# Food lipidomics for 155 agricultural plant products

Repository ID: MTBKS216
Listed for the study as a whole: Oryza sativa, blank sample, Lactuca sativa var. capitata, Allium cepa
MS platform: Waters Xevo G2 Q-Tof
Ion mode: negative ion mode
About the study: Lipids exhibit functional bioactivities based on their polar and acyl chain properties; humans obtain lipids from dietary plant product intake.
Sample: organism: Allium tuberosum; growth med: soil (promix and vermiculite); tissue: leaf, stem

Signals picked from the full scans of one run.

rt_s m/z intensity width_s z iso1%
370 849.639 3.7e3 5 1 58
370 754.657 2.0e3 5 1 43
370 616.522 1.5e3 7 - -
371 765.615 1.1e3 3 - -
371 755.646 8.4e2 4 - -
372 724.640 9.4e2 2 - -
373 876.656 1.1e3 2 - -
373 852.637 1.0e3 5 - -
373 842.597 9.2e2 9 - -
373 795.635 2.1e3 4 1 63
373 749.618 1.7e3 6 1 43
374 176.845 9.9e2 6 - -
374 612.571 8.8e2 4 1 56
375 100.933 2.0e3 5 - -
375 748.617 1.5e3 7 - -
375 871.627 1.1e3 16 - -
375 886.687 1.1e3 3 - -
376 870.556 1.4e3 2 - -
376 840.648 1.2e3 6 - -
376 477.469 9.0e2 5 - -
378 451.452 1.2e4 5 1 33
378 870.619 2.8e3 12 - -
379 573.488 7.1e3 5 1 45
379 671.463 8.6e2 11 - -
380 197.810 1.1e3 6 - -
380 840.632 1.0e3 4 - -
381 726.665 3.0e3 5 1 51
381 716.636 1.2e3 4 1 55
381 195.811 1.0e3 2 - -
381 743.652 9.5e2 5 1 51
382 756.672 1.1e3 5 - -
384 728.639 1.3e3 2 - -
384 738.663 1.9e3 4 - -
384 695.465 9.1e2 11 - -
385 671.476 1.3e3 2 - -
385 656.565 1.1e3 6 - -
386 631.548 2.3e3 4 - -
386 739.665 9.5e2 5 - -
387 630.541 5.8e3 5 - -
387 629.516 5.0e3 4 - -
389 842.587 9.4e2 3 - -
389 626.584 8.7e2 2 1 65
390 854.655 1.0e3 10 - -
390 842.601 8.9e2 8 - -
390 854.668 1.6e3 5 1 40
391 613.520 1.4e3 7 - -
391 671.468 1.1e3 10 - -
392 623.484 2.5e3 7 1 49
392 180.839 2.0e3 7 - -
392 672.477 1.2e3 4 - -
392 748.352 1.1e3 6 1 48
394 587.505 2.9e5 6 1 42
394 1176.019 1.5e4 5 1 78
394 747.489 1.2e4 7 1 63
394 650.501 8.3e3 6 1 44
394 178.841 4.9e3 8 - -
394 685.477 3.6e3 6 - -
394 176.842 3.0e3 9 - -
394 767.363 2.2e3 4 - -
394 158.975 2.1e3 10 - -
394 769.359 1.4e3 5 1 25
394 765.354 1.4e3 6 - -
395 671.539 5.8e3 6 1 53
395 740.677 3.5e3 5 1 42
395 657.521 1.4e3 6 - -
395 729.377 9.0e2 4 - -
396 389.305 1.6e3 4 - -
396 730.651 1.2e3 5 - -
398 887.699 2.8e3 5 1 59
398 109.040 1.1e3 22 - -
401 199.806 8.3e2 3 - -
402 870.624 1.1e3 3 - -
402 848.603 4.2e3 3 1 73
402 1443.937 1.1e3 17 1 85
403 887.711 8.3e2 2 - -
404 197.807 8.5e2 7 - -
405 671.468 9.8e2 5 - -
405 849.608 1.2e3 3 - -
405 695.463 1.2e3 2 1 48
405 693.447 1.0e3 6 - -
405 871.625 1.1e3 5 - -
406 669.452 1.1e3 4 - -
406 870.623 1.7e3 6 - -
406 671.460 1.5e3 3 - -
406 938.533 8.8e2 3 - -
406 176.843 2.3e3 8 - -
406 180.840 1.8e3 10 - -
406 695.470 8.3e2 7 - -
408 601.520 9.4e3 5 1 40
408 937.535 1.7e3 3 - -
409 722.464 1.0e3 3 - -
409 1446.953 1.8e3 15 - -
411 479.485 6.5e3 5 1 32
412 1445.949 2.3e3 17 - -
412 559.442 8.8e2 2 - -
413 862.618 2.8e4 6 1 64
416 583.513 1.0e3 3 - -
418 197.808 1.0e3 18 - -
419 645.548 1.0e3 4 1 51
420 178.839 2.8e3 2 - -
420 100.934 1.5e3 5 - -
421 695.460 8.6e2 9 - -
422 615.536 1.4e4 5 1 44
424 417.337 1.4e3 5 - -
424 807.653 1.0e3 3 - -
425 671.475 1.1e3 3 - -
426 915.731 1.5e3 5 1 57
427 195.807 8.8e2 2 - -
427 1447.963 4.2e3 16 1 86
427 109.039 1.1e3 4 - -
427 795.631 9.9e2 4 1 50
428 557.535 1.0e3 3 - -
428 1449.972 1.9e3 12 1 32
429 557.525 9.6e2 2 - -
429 669.451 8.5e2 13 - -
431 109.038 9.9e2 2 1 16
431 197.807 8.7e2 10 - -
433 109.040 1.1e3 7 1 9
435 889.775 1.5e3 4 1 64
436 178.842 2.4e3 24 - -
438 100.933 1.5e3 17 - -
438 695.466 9.7e2 5 - -
439 1447.965 2.5e3 9 - -
440 587.471 3.5e3 4 1 44
441 176.842 1.5e3 12 - -
441 507.513 1.3e3 4 - -
441 669.452 8.4e2 11 - -
443 1449.981 9.5e2 8 - -
443 695.455 1.5e3 2 - -
443 197.809 9.4e2 1 - -
444 1449.964 1.1e3 3 - -
447 695.469 1.1e3 7 - -
447 197.810 1.0e3 2 - -
448 417.337 3.2e3 5 1 43
448 835.679 1.1e3 5 1 84
448 180.839 9.8e2 21 - -
451 197.807 1.1e3 10 - -
451 671.465 1.4e3 15 1 41
452 933.730 1.3e3 4 - -
453 943.763 5.2e3 4 1 72
453 1448.959 1.4e3 2 - -
453 938.544 9.1e2 3 - -
455 100.933 1.7e3 3 - -
455 1448.975 1.1e3 4 - -
455 669.448 9.3e2 2 - -
455 669.457 1.6e3 4 - -
456 585.560 1.1e3 3 - -
463 180.841 1.1e3 10 - -
465 937.538 1.1e3 3 - -
465 957.777 1.0e3 4 1 72
466 615.500 2.4e3 4 1 34
469 671.467 1.0e3 10 - -
469 747.608 1.2e3 4 - -
470 748.616 1.1e4 7 1 75
471 445.367 1.6e3 4 - -
473 176.844 1.4e3 15 - -
474 178.845 1.6e3 1 - -
475 671.460 9.0e2 3 - -
476 176.845 1.1e3 2 - -
477 176.841 8.6e2 2 - -
478 971.790 2.6e3 6 1 63
480 671.462 9.0e2 2 - -
481 671.462 1.0e3 3 - -
486 180.841 1.0e3 12 - -
487 158.976 1.2e3 10 - -
489 695.457 1.1e3 2 1 35
489 669.448 1.0e3 8 - -
490 109.043 8.6e2 2 - -
492 199.804 1.1e3 2 - -
495 180.840 9.3e2 9 - -
496 197.805 9.4e2 2 - -
497 445.366 8.6e2 3 - -
498 781.751 8.4e2 4 - -
498 780.749 9.8e2 5 - -
500 695.467 8.5e2 6 1 42
503 109.037 1.0e3 4 - -
504 180.840 1.0e3 12 - -
506 669.453 8.7e2 4 - -
507 109.041 1.4e3 6 - -
510 180.836 1.1e3 3 - -
510 695.466 9.3e2 6 - -
511 672.459 9.2e2 2 - -
512 100.933 2.0e3 13 - -
513 158.975 1.1e3 8 - -
516 695.474 9.9e2 2 - -
519 669.454 1.2e3 3 1 26
519 695.464 1.1e3 4 - -
523 176.844 1.6e3 24 - -
525 100.932 1.3e3 4 - -
528 669.452 1.0e3 3 - -
528 671.468 1.2e3 9 - -
528 109.040 1.2e3 5 - -
531 671.462 8.8e2 3 - -
531 180.839 1.3e3 6 - -
534 671.470 1.3e3 5 - -
537 695.468 9.4e2 3 - -
539 180.842 1.0e3 3 - -
542 671.467 9.8e2 6 - -
542 695.464 1.0e3 5 - -
544 180.838 9.0e2 3 - -
